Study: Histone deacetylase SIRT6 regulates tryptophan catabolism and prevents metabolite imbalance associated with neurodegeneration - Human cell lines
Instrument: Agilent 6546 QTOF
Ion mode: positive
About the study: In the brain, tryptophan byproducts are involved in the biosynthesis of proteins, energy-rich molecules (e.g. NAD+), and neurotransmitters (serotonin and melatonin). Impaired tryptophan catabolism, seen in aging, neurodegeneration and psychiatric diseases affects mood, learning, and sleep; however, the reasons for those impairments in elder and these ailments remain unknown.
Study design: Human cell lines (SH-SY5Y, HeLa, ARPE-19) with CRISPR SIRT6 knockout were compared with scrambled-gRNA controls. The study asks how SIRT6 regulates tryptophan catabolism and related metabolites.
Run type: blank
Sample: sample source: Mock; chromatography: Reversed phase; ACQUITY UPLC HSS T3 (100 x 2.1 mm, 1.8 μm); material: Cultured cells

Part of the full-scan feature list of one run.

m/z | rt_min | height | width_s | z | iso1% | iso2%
986.111 | 8.84 | 2.0e4 | 49 | - | - | -
277.127 | 8.84 | 1.2e4 | 6 | - | - | -
910.600 | 8.84 | 8.9e3 | 21 | - | - | -
866.039 | 8.84 | 7.9e3 | 14 | - | - | -
795.753 | 8.86 | 3.1e4 | 29 | - | - | -
895.177 | 8.86 | 1.7e4 | 5 | - | - | -
746.117 | 8.86 | 1.3e4 | 8 | - | - | -
852.729 | 8.86 | 1.2e4 | 6 | - | - | -
153.091 | 8.86 | 1.1e4 | 11 | - | - | -
873.744 | 8.86 | 1.1e4 | 24 | - | - | -
903.599 | 8.86 | 1.1e4 | 8 | - | - | -
873.904 | 8.86 | 1.1e4 | 10 | - | - | -
952.267 | 8.86 | 1.0e4 | 41 | - | - | -
873.514 | 8.86 | 9.3e3 | 8 | - | - | -
852.344 | 8.86 | 9.3e3 | 8 | - | - | -
153.982 | 8.86 | 9.3e3 | 46 | - | - | -
895.051 | 8.88 | 2.9e4 | 11 | - | - | -
273.167 | 8.88 | 2.7e4 | 10 | - | - | -
994.480 | 8.88 | 2.1e4 | 8 | - | - | -
986.015 | 8.88 | 2.0e4 | 71 | - | - | -
873.169 | 8.88 | 2.0e4 | 10 | - | - | -
941.246 | 8.88 | 1.7e4 | 86 | - | - | -
918.198 | 8.88 | 1.6e4 | 10 | - | - | -
967.431 | 8.88 | 1.2e4 | 9 | 3 | 98 | -
814.347 | 8.88 | 1.1e4 | 9 | - | - | -
789.211 | 8.88 | 9.6e3 | 16 | - | - | -
789.149 | 8.88 | 9.3e3 | 19 | - | - | -
852.442 | 8.90 | 2.5e4 | 9 | - | - | -
813.645 | 8.90 | 1.3e4 | 6 | - | - | -
862.934 | 8.90 | 1.1e4 | 14 | - | - | -
910.396 | 8.90 | 7.7e3 | 9 | - | - | -
217.105 | 8.92 | 3.1e4 | 8 | - | - | -
986.162 | 8.92 | 2.1e4 | 70 | - | - | -
967.722 | 8.92 | 1.8e4 | 8 | - | - | -
900.671 | 8.92 | 1.2e4 | 15 | - | - | -
942.649 | 8.92 | 1.1e4 | 10 | - | - | -
990.935 | 8.92 | 8.5e3 | 13 | - | - | -
895.275 | 8.94 | 1.6e4 | 8 | - | - | -
986.306 | 8.94 | 1.5e4 | 33 | - | - | -
862.975 | 8.94 | 1.2e4 | 16 | - | - | -
994.250 | 8.94 | 1.2e4 | 13 | - | - | -
967.376 | 8.94 | 1.0e4 | 14 | - | - | -
862.891 | 8.94 | 1.0e4 | 15 | - | - | -
832.742 | 8.96 | 3.3e4 | 40 | - | - | -
778.450 | 8.96 | 2.9e4 | 9 | - | - | -
873.428 | 8.96 | 2.2e4 | 11 | - | - | -
900.496 | 8.96 | 2.0e4 | 25 | - | - | -
852.663 | 8.96 | 2.0e4 | 10 | - | - | -
986.066 | 8.96 | 1.8e4 | 76 | - | - | -
900.626 | 8.96 | 1.6e4 | 31 | - | - | -
778.628 | 8.96 | 1.5e4 | 18 | - | - | -
941.155 | 8.96 | 1.5e4 | 21 | 2 | 75 | -
894.880 | 8.96 | 1.1e4 | 14 | - | - | -
833.228 | 8.96 | 1.1e4 | 11 | - | - | -
986.442 | 8.96 | 1.1e4 | 14 | - | - | -
832.764 | 8.98 | 3.5e4 | 24 | - | - | -
941.473 | 8.98 | 2.5e4 | 24 | 1 | 46 | -
994.464 | 8.98 | 2.4e4 | 21 | - | - | -
986.209 | 8.98 | 2.4e4 | 28 | - | - | -
900.453 | 8.98 | 2.3e4 | 18 | - | - | -
852.395 | 8.98 | 2.3e4 | 8 | - | - | -
941.337 | 8.98 | 2.3e4 | 35 | 1 | 92 | 43
918.149 | 8.98 | 2.2e4 | 35 | - | - | -
941.428 | 8.98 | 2.0e4 | 81 | 1 | 59 | -
941.518 | 8.98 | 1.8e4 | 28 | 2 | 132 | -
918.231 | 8.98 | 1.7e4 | 20 | - | - | -
900.541 | 8.98 | 1.6e4 | 74 | - | - | -
795.611 | 8.98 | 1.6e4 | 9 | - | - | -
942.605 | 8.98 | 1.5e4 | 15 | - | - | -
853.015 | 8.98 | 1.4e4 | 9 | - | - | -
900.323 | 8.98 | 1.4e4 | 18 | - | - | -
941.562 | 8.98 | 1.3e4 | 34 | - | - | -
900.279 | 8.98 | 1.3e4 | 13 | - | - | -
986.084 | 8.98 | 1.3e4 | 13 | - | - | -
814.252 | 8.98 | 1.2e4 | 8 | - | - | -
863.018 | 8.98 | 1.2e4 | 19 | - | - | -
814.055 | 8.98 | 1.2e4 | 14 | - | - | -
895.713 | 8.98 | 1.2e4 | 13 | - | - | -
895.620 | 8.98 | 1.1e4 | 14 | - | - | -
873.657 | 8.98 | 1.1e4 | 14 | - | - | -
863.102 | 8.98 | 1.1e4 | 20 | - | - | -
968.210 | 8.98 | 1.1e4 | 14 | - | - | -
873.733 | 8.98 | 1.0e4 | 14 | - | - | -
814.092 | 8.98 | 9.7e3 | 10 | - | - | -
873.253 | 9.00 | 4.3e4 | 25 | - | - | -
852.497 | 9.00 | 4.1e4 | 16 | - | - | -
895.108 | 9.00 | 3.8e4 | 18 | - | - | -
832.780 | 9.00 | 3.6e4 | 39 | - | - | -
852.589 | 9.00 | 3.2e4 | 56 | - | - | -
813.813 | 9.00 | 3.1e4 | 14 | - | - | -
795.810 | 9.00 | 3.1e4 | 26 | - | - | -
967.603 | 9.00 | 2.8e4 | 15 | - | - | -
852.623 | 9.00 | 2.8e4 | 15 | - | - | -
852.608 | 9.00 | 2.8e4 | 50 | - | - | -
942.047 | 9.00 | 2.7e4 | 21 | - | - | -
918.172 | 9.00 | 2.5e4 | 35 | - | - | -
57.070 | 9.00 | 2.5e4 | 5 | - | - | -
895.200 | 9.00 | 2.4e4 | 10 | 2 | 56 | -
967.508 | 9.00 | 2.4e4 | 16 | - | - | -
795.863 | 9.00 | 2.2e4 | 35 | - | - | -
986.258 | 9.00 | 2.2e4 | 66 | - | - | -
941.382 | 9.00 | 2.1e4 | 38 | 1 | 62 | -
761.926 | 9.00 | 2.0e4 | 25 | - | - | -
873.115 | 9.00 | 2.0e4 | 14 | 3 | 117 | -
994.585 | 9.00 | 2.0e4 | 64 | - | - | -
302.193 | 9.00 | 2.0e4 | 5 | - | - | -
941.291 | 9.00 | 1.9e4 | 28 | - | - | -
873.473 | 9.00 | 1.9e4 | 43 | - | - | -
852.736 | 9.00 | 1.6e4 | 23 | - | - | -
832.903 | 9.00 | 1.6e4 | 44 | - | - | -
941.200 | 9.00 | 1.6e4 | 40 | - | - | -
895.325 | 9.00 | 1.5e4 | 11 | - | - | -
873.821 | 9.00 | 1.5e4 | 14 | - | - | -
942.365 | 9.00 | 1.5e4 | 26 | - | - | -
942.409 | 9.00 | 1.5e4 | 18 | 3 | 104 | -
900.366 | 9.00 | 1.4e4 | 35 | - | - | -
852.787 | 9.00 | 1.4e4 | 6 | - | - | -
873.852 | 9.00 | 1.4e4 | 11 | - | - | -
986.400 | 9.00 | 1.4e4 | 14 | - | - | -
918.670 | 9.00 | 1.4e4 | 9 | - | - | -
814.069 | 9.00 | 1.3e4 | 9 | - | - | -
873.705 | 9.00 | 1.3e4 | 18 | - | - | -
918.259 | 9.00 | 1.2e4 | 20 | - | - | -
968.239 | 9.00 | 1.2e4 | 13 | - | - | -
814.336 | 9.00 | 1.1e4 | 11 | - | - | -
833.111 | 9.00 | 1.0e4 | 10 | - | - | -
994.683 | 9.00 | 1.0e4 | 11 | - | - | -
900.715 | 9.00 | 1.0e4 | 18 | - | - | -
814.366 | 9.00 | 9.8e3 | 13 | - | - | -
873.333 | 9.02 | 4.2e4 | 11 | - | - | -
918.046 | 9.02 | 3.7e4 | 10 | - | - | -
873.213 | 9.02 | 3.5e4 | 26 | - | - | -
813.769 | 9.02 | 3.4e4 | 11 | - | - | -
795.735 | 9.02 | 3.4e4 | 10 | - | - | -
813.880 | 9.02 | 3.3e4 | 13 | - | - | -
873.385 | 9.02 | 3.3e4 | 20 | - | - | -
832.831 | 9.02 | 2.9e4 | 11 | - | - | -
917.926 | 9.02 | 2.8e4 | 15 | - | - | -
778.525 | 9.02 | 2.7e4 | 24 | - | - | -
795.849 | 9.02 | 2.7e4 | 24 | - | - | -
967.586 | 9.02 | 2.6e4 | 54 | - | - | -
852.674 | 9.02 | 2.5e4 | 21 | - | - | -
813.944 | 9.02 | 2.5e4 | 26 | - | - | -
967.616 | 9.02 | 2.5e4 | 30 | - | - | -
895.215 | 9.02 | 2.4e4 | 35 | - | - | -
918.095 | 9.02 | 2.4e4 | 40 | - | - | -
994.300 | 9.02 | 2.4e4 | 24 | - | - | -
795.911 | 9.02 | 2.2e4 | 20 | - | - | -
778.604 | 9.02 | 2.2e4 | 28 | - | - | -
967.452 | 9.02 | 2.1e4 | 10 | 3 | 90 | -
778.577 | 9.02 | 1.9e4 | 14 | - | - | -
813.995 | 9.02 | 1.9e4 | 16 | - | - | -
900.409 | 9.02 | 1.9e4 | 85 | - | - | -
852.703 | 9.02 | 1.9e4 | 18 | - | - | -
761.838 | 9.02 | 1.8e4 | 15 | - | - | -
795.924 | 9.02 | 1.7e4 | 11 | - | - | -
873.507 | 9.02 | 1.7e4 | 24 | - | - | -
746.128 | 9.02 | 1.7e4 | 20 | - | - | -
994.661 | 9.02 | 1.6e4 | 19 | - | - | -
900.583 | 9.02 | 1.5e4 | 28 | - | - | -
746.142 | 9.02 | 1.5e4 | 6 | - | - | -
910.164 | 9.02 | 1.4e4 | 91 | - | - | -
852.975 | 9.02 | 1.4e4 | 10 | - | - | -
832.936 | 9.02 | 1.4e4 | 29 | 3 | 94 | -
814.012 | 9.02 | 1.4e4 | 30 | - | - | -
746.178 | 9.02 | 1.4e4 | 21 | - | - | -
942.657 | 9.02 | 1.4e4 | 11 | - | - | -
778.647 | 9.02 | 1.4e4 | 18 | - | - | -
746.186 | 9.02 | 1.3e4 | 23 | - | - | -
985.842 | 9.02 | 1.3e4 | 54 | 2 | 114 | -
873.908 | 9.02 | 1.3e4 | 38 | - | - | -
942.825 | 9.02 | 1.2e4 | 10 | 2 | 84 | -
873.962 | 9.02 | 1.2e4 | 13 | - | - | -
795.973 | 9.02 | 1.2e4 | 13 | - | - | -
967.395 | 9.02 | 1.2e4 | 18 | - | - | -
853.032 | 9.02 | 1.2e4 | 18 | - | - | -
730.821 | 9.02 | 1.1e4 | 5 | - | - | -
895.568 | 9.02 | 1.1e4 | 11 | - | - | -
873.552 | 9.02 | 1.1e4 | 13 | 3 | 137 | -
873.677 | 9.02 | 1.1e4 | 13 | - | - | -
730.920 | 9.02 | 1.0e4 | 19 | - | - | -
832.690 | 9.05 | 4.0e4 | 16 | - | - | -
895.069 | 9.05 | 3.9e4 | 19 | - | - | -
171.101 | 9.05 | 3.7e4 | 6 | - | - | -
942.148 | 9.05 | 3.2e4 | 28 | - | - | -
873.363 | 9.05 | 3.2e4 | 31 | - | - | -
895.145 | 9.05 | 3.1e4 | 21 | - | - | -
994.494 | 9.05 | 3.0e4 | 15 | - | - | -
967.534 | 9.05 | 2.9e4 | 29 | - | - | -
852.638 | 9.05 | 2.8e4 | 29 | - | - | -
967.567 | 9.05 | 2.7e4 | 38 | - | - | -
942.251 | 9.05 | 2.7e4 | 19 | - | - | -
918.128 | 9.05 | 2.7e4 | 20 | - | - | -
918.073 | 9.05 | 2.7e4 | 33 | - | - | -
967.710 | 9.05 | 2.6e4 | 23 | - | - | -
211.094 | 9.05 | 2.6e4 | 6 | - | - | -
994.385 | 9.05 | 2.6e4 | 16 | - | - | -
942.281 | 9.05 | 2.6e4 | 30 | 2 | 58 | -
778.499 | 9.05 | 2.5e4 | 15 | - | - | -
967.674 | 9.05 | 2.4e4 | 26 | - | - | -
813.930 | 9.05 | 2.4e4 | 36 | - | - | -
895.229 | 9.05 | 2.4e4 | 31 | - | - | -
832.872 | 9.05 | 2.3e4 | 18 | - | - | -
832.883 | 9.05 | 2.3e4 | 24 | - | - | -
832.893 | 9.05 | 2.3e4 | 9 | - | - | -
994.520 | 9.05 | 2.2e4 | 39 | - | - | -
994.604 | 9.05 | 2.2e4 | 16 | - | - | -
994.325 | 9.05 | 2.2e4 | 16 | - | - | -
795.893 | 9.05 | 2.1e4 | 28 | - | - | -
778.560 | 9.05 | 2.1e4 | 21 | - | - | -
761.993 | 9.05 | 2.1e4 | 39 | - | - | -
778.542 | 9.05 | 2.1e4 | 25 | - | - | -
994.564 | 9.05 | 2.1e4 | 33 | - | - | -
761.968 | 9.05 | 2.0e4 | 49 | - | - | -
762.021 | 9.05 | 2.0e4 | 28 | - | - | -
761.977 | 9.05 | 1.9e4 | 34 | - | - | -
918.216 | 9.05 | 1.7e4 | 6 | - | - | -
942.379 | 9.05 | 1.6e4 | 18 | - | - | -
778.616 | 9.05 | 1.6e4 | 20 | - | - | -
873.786 | 9.05 | 1.6e4 | 18 | - | - | -
967.415 | 9.05 | 1.6e4 | 23 | 3 | 119 | -
873.865 | 9.05 | 1.6e4 | 53 | - | - | -
852.719 | 9.05 | 1.6e4 | 61 | - | - | -
895.316 | 9.05 | 1.5e4 | 18 | - | - | -
994.626 | 9.05 | 1.5e4 | 41 | 2 | 73 | -
795.939 | 9.05 | 1.3e4 | 15 | - | - | -
852.772 | 9.05 | 1.2e4 | 24 | 3 | 112 | -
997.464 | 9.05 | 1.2e4 | 6 | - | - | -
853.087 | 9.05 | 1.2e4 | 19 | - | - | -
833.186 | 9.05 | 1.2e4 | 21 | - | - | -
942.752 | 9.05 | 1.2e4 | 20 | - | - | -
895.380 | 9.05 | 1.2e4 | 11 | - | - | -
814.420 | 9.05 | 1.2e4 | 9 | - | - | -
895.521 | 9.05 | 1.1e4 | 18 | - | - | -
873.607 | 9.05 | 1.1e4 | 26 | 3 | 100 | -
918.697 | 9.05 | 1.1e4 | 14 | - | - | -
918.278 | 9.05 | 1.1e4 | 16 | - | - | -
995.089 | 9.05 | 9.7e3 | 13 | - | - | -
832.983 | 9.05 | 9.5e3 | 11 | 3 | 141 | -
730.848 | 9.05 | 9.4e3 | 15 | - | - | -
852.543 | 9.07 | 3.5e4 | 29 | - | - | -
918.084 | 9.07 | 3.4e4 | 8 | - | - | -
895.175 | 9.07 | 3.1e4 | 30 | - | - | -
778.471 | 9.07 | 3.1e4 | 14 | - | - | -
895.020 | 9.07 | 3.0e4 | 14 | - | - | -
942.112 | 9.07 | 3.0e4 | 10 | - | - | -
873.411 | 9.07 | 2.8e4 | 34 | - | - | -
813.908 | 9.07 | 2.7e4 | 30 | - | - | -
795.834 | 9.07 | 2.6e4 | 30 | - | - | -
942.290 | 9.07 | 2.5e4 | 30 | 2 | 60 | -
967.647 | 9.07 | 2.5e4 | 20 | - | - | -
813.975 | 9.07 | 2.4e4 | 23 | - | - | -
994.546 | 9.07 | 2.3e4 | 38 | - | - | -
895.246 | 9.07 | 2.2e4 | 29 | - | - | -
895.262 | 9.07 | 2.2e4 | 28 | - | - | -
942.314 | 9.07 | 2.2e4 | 31 | - | - | -
813.958 | 9.07 | 2.0e4 | 19 | - | - | -
219.137 | 9.07 | 2.0e4 | 8 | - | - | -
895.279 | 9.07 | 1.9e4 | 26 | - | - | -
917.867 | 9.07 | 1.7e4 | 28 | 3 | 99 | -
746.080 | 9.07 | 1.6e4 | 23 | - | - | -
872.827 | 9.07 | 1.5e4 | 45 | 1 | 77 | -
832.918 | 9.07 | 1.5e4 | 21 | - | - | -
985.970 | 9.07 | 1.5e4 | 94 | - | - | -
994.648 | 9.07 | 1.4e4 | 20 | - | - | -
873.753 | 9.07 | 1.4e4 | 25 | - | - | -
852.759 | 9.07 | 1.3e4 | 19 | 3 | 105 | -
942.716 | 9.07 | 1.3e4 | 8 | - | - | -
746.161 | 9.07 | 1.3e4 | 10 | - | - | -
918.636 | 9.07 | 1.3e4 | 26 | - | - | -
833.209 | 9.07 | 1.2e4 | 16 | - | - | -
918.484 | 9.07 | 1.2e4 | 5 | - | - | -
994.981 | 9.07 | 1.2e4 | 14 | - | - | -
895.360 | 9.07 | 1.2e4 | 24 | - | - | -
795.951 | 9.07 | 1.1e4 | 8 | - | - | -
778.668 | 9.07 | 1.1e4 | 8 | - | - | -
968.184 | 9.07 | 1.1e4 | 14 | - | - | -
942.972 | 9.07 | 1.1e4 | 15 | - | - | -
968.296 | 9.07 | 8.9e3 | 15 | - | - | -
918.404 | 9.07 | 8.7e3 | 20 | 3 | 106 | -
257.135 | 9.09 | 4.7e4 | 8 | - | - | -
942.204 | 9.09 | 2.7e4 | 25 | - | - | -
895.121 | 9.09 | 2.5e4 | 29 | - | - | -
235.154 | 9.09 | 1.7e4 | 6 | - | - | -
852.329 | 9.09 | 1.5e4 | 13 | 3 | 142 | -
895.664 | 9.09 | 1.3e4 | 5 | - | - | -
814.286 | 9.09 | 1.2e4 | 11 | - | - | -
832.949 | 9.09 | 1.2e4 | 24 | - | - | -
918.576 | 9.09 | 1.2e4 | 28 | - | - | -
853.069 | 9.09 | 1.2e4 | 8 | - | - | -
991.627 | 9.09 | 1.2e4 | 16 | - | - | -
942.620 | 9.09 | 1.2e4 | 24 | - | - | -
942.691 | 9.09 | 1.1e4 | 13 | - | - | -
995.000 | 9.09 | 1.1e4 | 19 | - | - | -
873.714 | 9.09 | 1.1e4 | 14 | - | - | -
933.666 | 9.11 | 3.1e4 | 10 | - | - | -
933.612 | 9.11 | 2.7e4 | 11 | 3 | 115 | -
989.057 | 9.11 | 2.1e4 | 8 | 1 | 91 | -
884.632 | 9.11 | 2.0e4 | 6 | - | - | -
331.208 | 9.11 | 2.0e4 | 8 | - | - | -
918.182 | 9.11 | 1.9e4 | 21 | - | - | -
872.868 | 9.11 | 1.8e4 | 45 | - | - | -
873.484 | 9.11 | 1.6e4 | 15 | 3 | 84 | -
967.752 | 9.11 | 1.5e4 | 43 | - | - | -
934.113 | 9.11 | 1.4e4 | 6 | - | - | -
814.028 | 9.11 | 1.2e4 | 14 | - | - | -
942.838 | 9.11 | 1.1e4 | 23 | - | - | -
873.571 | 9.11 | 1.1e4 | 19 | - | - | -
918.514 | 9.11 | 1.0e4 | 19 | - | - | -
988.824 | 9.13 | 5.1e4 | 9 | 1 | 35 | -
988.470 | 9.13 | 5.1e4 | 10 | - | - | -
988.883 | 9.13 | 4.2e4 | 9 | 1 | 59 | 30
988.410 | 9.13 | 3.8e4 | 10 | - | - | -
933.722 | 9.13 | 3.5e4 | 9 | - | - | -
933.778 | 9.13 | 3.5e4 | 9 | - | - | -
988.941 | 9.13 | 3.0e4 | 9 | 1 | 77 | -
199.144 | 9.13 | 2.8e4 | 5 | - | - | -
988.999 | 9.13 | 2.6e4 | 10 | 1 | 87 | -
988.351 | 9.13 | 2.4e4 | 10 | - | - | -
934.056 | 9.13 | 1.9e4 | 10 | - | - | -
990.173 | 9.13 | 1.7e4 | 5 | - | - | -
884.684 | 9.13 | 1.7e4 | 10 | - | - | -
884.580 | 9.13 | 1.6e4 | 6 | - | - | -
989.118 | 9.13 | 1.6e4 | 8 | - | - | -
934.999 | 9.13 | 1.6e4 | 8 | - | - | -
968.715 | 9.13 | 1.4e4 | 54 | - | - | -
761.864 | 9.13 | 1.3e4 | 18 | - | - | -
988.292 | 9.13 | 1.3e4 | 11 | - | - | -
991.819 | 9.13 | 1.1e4 | 6 | - | - | -
869.604 | 9.13 | 1.1e4 | 10 | - | - | -
795.771 | 9.15 | 2.4e4 | 41 | - | - | -
813.889 | 9.15 | 2.1e4 | 19 | - | - | -
933.555 | 9.15 | 2.0e4 | 15 | 3 | 189 | -
990.115 | 9.15 | 1.7e4 | 6 | - | - | -
933.503 | 9.15 | 1.6e4 | 8 | 3 | 229 | -
884.843 | 9.15 | 1.4e4 | 6 | - | - | -
884.791 | 9.15 | 1.3e4 | 8 | - | - | -
182.153 | 9.15 | 1.3e4 | 11 | - | - | -
873.456 | 9.17 | 1.6e4 | 16 | - | - | -
852.374 | 9.17 | 1.6e4 | 31 | - | - | -
761.886 | 9.17 | 1.5e4 | 21 | - | - | -
805.918 | 9.17 | 1.2e4 | 45 | - | - | -
894.238 | 9.17 | 1.2e4 | 11 | - | - | -
739.698 | 9.17 | 1.1e4 | 36 | - | - | -
942.475 | 9.19 | 1.5e4 | 30 | - | - | -
968.674 | 9.19 | 1.4e4 | 16 | - | - | -
873.680 | 9.19 | 1.2e4 | 9 | - | - | -
795.614 | 9.19 | 1.2e4 | 10 | - | - | -
885.696 | 9.19 | 1.1e4 | 9 | - | - | -
795.628 | 9.19 | 1.1e4 | 10 | - | - | -
930.049 | 9.19 | 9.9e3 | 11 | - | - | -
942.102 | 9.21 | 2.3e4 | 53 | - | - | -
795.720 | 9.21 | 1.9e4 | 18 | - | - | -
916.032 | 9.21 | 1.6e4 | 20 | - | - | -
873.771 | 9.21 | 1.5e4 | 28 | - | - | -
985.833 | 9.21 | 1.3e4 | 13 | - | - | -
313.161 | 9.21 | 1.3e4 | 8 | - | - | -
942.385 | 9.21 | 1.3e4 | 43 | - | - | -
885.661 | 9.21 | 1.3e4 | 6 | - | - | -
856.938 | 9.21 | 1.3e4 | 26 | - | - | -
746.096 | 9.21 | 1.2e4 | 11 | - | - | -
983.847 | 9.21 | 1.1e4 | 20 | - | - | -
830.541 | 9.21 | 9.7e3 | 8 | - | - | -
894.968 | 9.23 | 1.8e4 | 16 | - | - | -
830.341 | 9.23 | 1.8e4 | 23 | - | - | -
830.406 | 9.23 | 1.8e4 | 21 | - | - | -
830.313 | 9.23 | 1.7e4 | 41 | - | - | -
830.438 | 9.23 | 1.7e4 | 25 | - | - | -
885.567 | 9.23 | 1.7e4 | 19 | - | - | -
238.141 | 9.23 | 1.7e4 | 6 | - | - | -
857.128 | 9.23 | 1.6e4 | 30 | - | - | -
857.032 | 9.23 | 1.5e4 | 45 | - | - | -
805.122 | 9.23 | 1.5e4 | 29 | - | - | -
915.999 | 9.23 | 1.4e4 | 19 | - | - | -
983.815 | 9.23 | 1.4e4 | 13 | - | - | -
813.977 | 9.23 | 1.3e4 | 9 | - | - | -
781.619 | 9.23 | 1.2e4 | 10 | - | - | -
776.069 | 9.23 | 1.1e4 | 21 | - | - | -
918.586 | 9.23 | 1.1e4 | 14 | - | - | -
759.287 | 9.23 | 9.4e3 | 14 | - | - | -
857.097 | 9.25 | 1.9e4 | 26 | - | - | -
830.250 | 9.25 | 1.8e4 | 18 | - | - | -
778.496 | 9.25 | 1.8e4 | 11 | - | - | -
994.467 | 9.25 | 1.7e4 | 9 | - | - | -
994.331 | 9.25 | 1.7e4 | 28 | - | - | -
948.784 | 9.25 | 1.7e4 | 40 | - | - | -
885.633 | 9.25 | 1.7e4 | 35 | - | - | -
916.101 | 9.25 | 1.6e4 | 20 | - | - | -
983.886 | 9.25 | 1.4e4 | 19 | - | - | -
885.500 | 9.25 | 1.3e4 | 24 | - | - | -
916.206 | 9.25 | 1.2e4 | 33 | - | - | -
856.903 | 9.25 | 1.2e4 | 23 | - | - | -
948.965 | 9.25 | 1.2e4 | 13 | - | - | -
781.590 | 9.25 | 1.2e4 | 13 | - | - | -
968.547 | 9.25 | 1.1e4 | 13 | 3 | 103 | -
885.773 | 9.25 | 1.1e4 | 10 | - | - | -
948.928 | 9.25 | 1.1e4 | 18 | - | - | -
830.157 | 9.25 | 1.0e4 | 9 | - | - | -
781.647 | 9.25 | 1.0e4 | 10 | - | - | -
122.096 | 9.25 | 1.0e4 | 9 | - | - | -
